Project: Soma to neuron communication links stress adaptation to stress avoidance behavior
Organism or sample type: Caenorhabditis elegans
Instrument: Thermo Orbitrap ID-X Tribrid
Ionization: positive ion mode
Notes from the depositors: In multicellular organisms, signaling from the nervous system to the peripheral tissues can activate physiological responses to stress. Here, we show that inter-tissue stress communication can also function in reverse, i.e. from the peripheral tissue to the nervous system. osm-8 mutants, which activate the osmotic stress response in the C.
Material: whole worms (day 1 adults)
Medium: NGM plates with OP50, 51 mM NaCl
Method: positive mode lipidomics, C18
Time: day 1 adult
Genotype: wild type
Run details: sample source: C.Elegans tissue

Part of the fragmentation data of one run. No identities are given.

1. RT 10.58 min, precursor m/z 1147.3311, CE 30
146.9810 12
153.9098 10
184.0730 100
519.8747 14
609.4881 14
792.5408 12
1007.3459 13

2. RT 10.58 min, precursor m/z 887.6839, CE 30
184.0732 100
300.0146 7
301.0126 10
490.3355 8
502.3295 12
770.5690 8

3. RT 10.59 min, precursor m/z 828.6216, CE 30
184.0730 100
770.5684 6

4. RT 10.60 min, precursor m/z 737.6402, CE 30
184.0731 100

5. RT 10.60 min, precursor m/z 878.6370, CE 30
109.9241 7
184.0730 100
188.1410 7
250.8708 7
309.1220 7
330.1414 8
646.3682 8
839.7571 7

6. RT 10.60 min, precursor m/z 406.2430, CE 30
60.8638 100
77.4671 90
93.1725 96
146.6181 89
248.4885 90

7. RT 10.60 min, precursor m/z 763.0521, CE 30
86.0968 8
146.9817 18
184.0730 100
291.2884 8
376.9801 8
412.1735 8
463.4054 8
579.5646 12
658.5363 8

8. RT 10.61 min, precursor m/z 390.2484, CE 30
50.2355 27
54.5645 21
59.7021 21
87.1994 23
149.0230 100

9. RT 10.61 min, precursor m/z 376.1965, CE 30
87.9570 78
192.7998 78
205.0332 100
367.8725 82

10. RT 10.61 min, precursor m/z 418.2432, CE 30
56.2202 92
60.6741 93
61.2770 100
74.7646 95
75.5324 96
102.5059 93
170.8722 98
207.2714 97
248.6905 97
337.3788 95

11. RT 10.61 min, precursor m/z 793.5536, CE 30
86.0962 5
146.9815 9
184.0732 100
610.4878 7

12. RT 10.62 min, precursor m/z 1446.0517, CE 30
184.0731 100
228.0519 7
322.1104 7
376.4291 7
465.5046 8
1155.9213 9

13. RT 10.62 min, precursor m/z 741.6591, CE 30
86.0963 4
184.0731 100
185.0764 37
186.0774 20
600.5096 18

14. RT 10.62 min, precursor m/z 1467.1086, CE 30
184.0732 100
185.0771 16
186.0774 6
734.5675 5

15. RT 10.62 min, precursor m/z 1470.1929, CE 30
184.0731 100
732.5499 6

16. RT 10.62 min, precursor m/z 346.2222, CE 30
59.6197 97
101.8024 100
158.1947 87

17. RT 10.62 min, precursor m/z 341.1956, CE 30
73.6406 83
122.3679 100
142.1859 97

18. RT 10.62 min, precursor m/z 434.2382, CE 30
55.0673 78
99.9874 77
185.8065 81
206.7755 100
404.0090 84

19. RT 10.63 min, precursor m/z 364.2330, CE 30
57.8969 98
76.0326 100
81.1260 87

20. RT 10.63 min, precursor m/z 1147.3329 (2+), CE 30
184.0733 100
497.4325 12
792.5487 20
1496.5509 11

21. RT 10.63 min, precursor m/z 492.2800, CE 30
115.2852 85
131.8672 82
201.2637 100
294.9861 90
337.2988 89

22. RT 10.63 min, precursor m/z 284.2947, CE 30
106.1949 51
132.9578 62
147.2365 58
153.9646 54
214.3793 53
252.5968 53
284.2925 100

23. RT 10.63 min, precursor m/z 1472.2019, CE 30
184.0731 100
185.0762 10

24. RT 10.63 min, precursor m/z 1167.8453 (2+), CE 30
184.0733 100
306.2029 13
314.5857 13
628.7274 14
793.5637 20
1531.0590 13
1724.1099 17

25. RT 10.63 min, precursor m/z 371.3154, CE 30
59.5344 100
84.4654 88
87.2930 84

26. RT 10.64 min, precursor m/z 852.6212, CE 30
89.3735 7
99.2343 6
170.7136 8
184.0729 100
263.5829 8
304.3290 8
502.3331 9

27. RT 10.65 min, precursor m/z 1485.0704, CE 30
184.0731 100
185.0768 5
770.5667 5

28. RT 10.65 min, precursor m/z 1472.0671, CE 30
184.0730 100
185.0775 8

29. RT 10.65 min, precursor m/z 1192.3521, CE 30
146.9814 14
184.0732 100
200.8169 11
259.2139 12
286.0529 11
304.2123 11
448.4854 11
659.5209 12

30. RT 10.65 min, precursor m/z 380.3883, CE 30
97.8572 52
126.1275 100
246.1961 50
338.9780 55
